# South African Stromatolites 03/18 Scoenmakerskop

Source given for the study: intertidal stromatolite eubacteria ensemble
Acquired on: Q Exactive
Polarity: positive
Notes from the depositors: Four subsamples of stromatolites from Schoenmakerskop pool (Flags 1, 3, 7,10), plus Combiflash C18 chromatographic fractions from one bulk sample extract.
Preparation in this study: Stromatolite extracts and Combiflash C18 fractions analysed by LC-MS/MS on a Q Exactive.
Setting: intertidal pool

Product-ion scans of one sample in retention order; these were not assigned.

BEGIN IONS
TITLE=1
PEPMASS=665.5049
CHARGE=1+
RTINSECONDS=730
665.5056 100
438.9953 3
412.3218 3
237.1085 8
219.0995 26
193.1204 19
95.0853 3
END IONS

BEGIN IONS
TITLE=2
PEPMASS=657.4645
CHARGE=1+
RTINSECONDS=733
589.4806 100
90.9767 11
END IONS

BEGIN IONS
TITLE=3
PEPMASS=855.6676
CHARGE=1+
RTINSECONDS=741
855.6688 100
599.4291 8
587.4625 7
585.4459 11
361.1478 5
321.1663 8
291.1931 13
262.9896 5
103.0549 4
91.9020 4
END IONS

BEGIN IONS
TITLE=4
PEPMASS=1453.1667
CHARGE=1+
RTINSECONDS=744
1210.4169 6
886.8384 4
886.6754 100
885.6727 75
91.9029 11
END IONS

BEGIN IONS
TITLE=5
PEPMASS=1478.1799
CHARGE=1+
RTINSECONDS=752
1042.5010 5
886.6755 100
885.6735 61
661.7491 5
620.2170 4
616.4927 6
615.4987 9
446.7287 4
302.8588 4
226.1566 4
203.1074 5
91.9033 13
END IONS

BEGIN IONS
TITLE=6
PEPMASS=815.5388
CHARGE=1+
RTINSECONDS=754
815.5365 33
537.2503 100
536.2424 14
509.2556 14
463.2174 5
449.1942 5
91.9025 5
END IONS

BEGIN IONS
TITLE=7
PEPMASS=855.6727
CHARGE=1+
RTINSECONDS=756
855.6696 100
599.4241 6
585.4547 13
362.9659 6
291.1929 17
280.0219 5
150.8270 5
124.8615 5
91.9066 7
91.9020 6
85.9464 5
81.0702 7
END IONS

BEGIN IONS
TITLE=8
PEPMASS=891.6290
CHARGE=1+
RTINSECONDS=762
891.6235 100
830.3431 6
663.4257 23
615.4225 16
604.6807 6
450.7474 5
421.7379 5
349.1979 62
312.1793 6
281.0733 5
164.8961 5
145.1017 6
143.9717 6
137.0600 10
END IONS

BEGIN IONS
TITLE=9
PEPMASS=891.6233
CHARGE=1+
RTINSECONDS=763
891.6254 100
768.7067 5
663.4263 19
615.4213 18
450.4280 5
398.0060 4
349.1991 67
277.1807 7
137.0597 10
95.0855 5
END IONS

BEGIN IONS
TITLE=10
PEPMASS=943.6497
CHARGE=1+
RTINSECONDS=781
943.6608 100
689.4392 17
641.4405 20
614.1075 7
396.9642 8
360.6822 6
349.1996 67
277.1798 9
221.0821 7
137.0595 19
107.0865 5
END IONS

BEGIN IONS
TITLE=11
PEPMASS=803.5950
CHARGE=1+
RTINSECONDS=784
803.5933 100
667.5236 8
639.5488 32
187.0370 22
95.0858 3
91.9052 9
END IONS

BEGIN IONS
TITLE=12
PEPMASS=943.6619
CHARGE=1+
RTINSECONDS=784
943.6631 100
689.4391 17
641.4391 26
389.2292 6
349.1989 67
277.1800 5
137.0598 10
95.0856 3
81.0702 3
END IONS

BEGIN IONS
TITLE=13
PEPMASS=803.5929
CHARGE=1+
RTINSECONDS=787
803.5957 100
667.5311 4
639.5476 54
546.0216 3
544.4419 3
430.9811 3
239.0237 2
227.1285 3
216.8537 3
214.2539 2
204.8100 2
192.1456 2
187.0369 38
143.1267 2
91.9068 4
91.9020 3
END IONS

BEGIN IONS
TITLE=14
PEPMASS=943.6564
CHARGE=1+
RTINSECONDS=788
943.6591 100
910.6473 5
845.6224 6
689.4322 14
641.4420 21
462.9389 5
389.2289 9
349.1991 68
277.1797 5
137.0599 12
81.0700 6
END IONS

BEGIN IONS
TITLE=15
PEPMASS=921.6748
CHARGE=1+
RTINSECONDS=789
921.6795 100
665.4436 15
615.4276 15
388.3702 3
321.1678 50
178.2197 3
137.0591 3
81.0137 3
END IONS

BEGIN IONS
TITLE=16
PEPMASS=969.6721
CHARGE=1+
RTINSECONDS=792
969.6777 100
689.4354 17
667.4562 23
349.1981 72
314.2816 7
253.2256 7
137.0594 14
104.8946 6
95.0858 6
90.9767 7
END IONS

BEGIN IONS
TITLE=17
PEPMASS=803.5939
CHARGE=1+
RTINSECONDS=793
803.5940 100
721.4724 6
639.5471 45
326.8411 5
187.0364 32
114.8476 5
91.9065 6
91.9018 5
END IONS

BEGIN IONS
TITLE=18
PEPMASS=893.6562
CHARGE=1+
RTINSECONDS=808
893.6480 100
667.4565 3
641.4381 16
639.4236 15
615.2638 3
539.3206 3
539.2414 48
389.2320 3
349.1987 65
277.1814 6
137.0601 6
95.0855 3
91.9045 3
81.0703 6
END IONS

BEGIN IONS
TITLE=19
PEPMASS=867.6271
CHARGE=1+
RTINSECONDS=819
867.6276 100
721.3096 2
615.4211 3
613.4071 27
349.1983 6
321.1673 56
291.1905 2
267.1590 3
249.1472 3
137.0593 7
95.0856 2
91.9030 3
89.0791 2
81.0699 5
END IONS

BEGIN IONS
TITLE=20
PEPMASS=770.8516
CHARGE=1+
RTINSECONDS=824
430.9141 14
362.9271 21
294.9389 6
226.9518 100
158.9644 38
90.9768 24
END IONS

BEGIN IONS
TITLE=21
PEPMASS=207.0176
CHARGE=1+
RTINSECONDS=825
184.0017 16
165.9912 7
156.9909 11
133.9747 41
116.9720 8
115.9642 100
END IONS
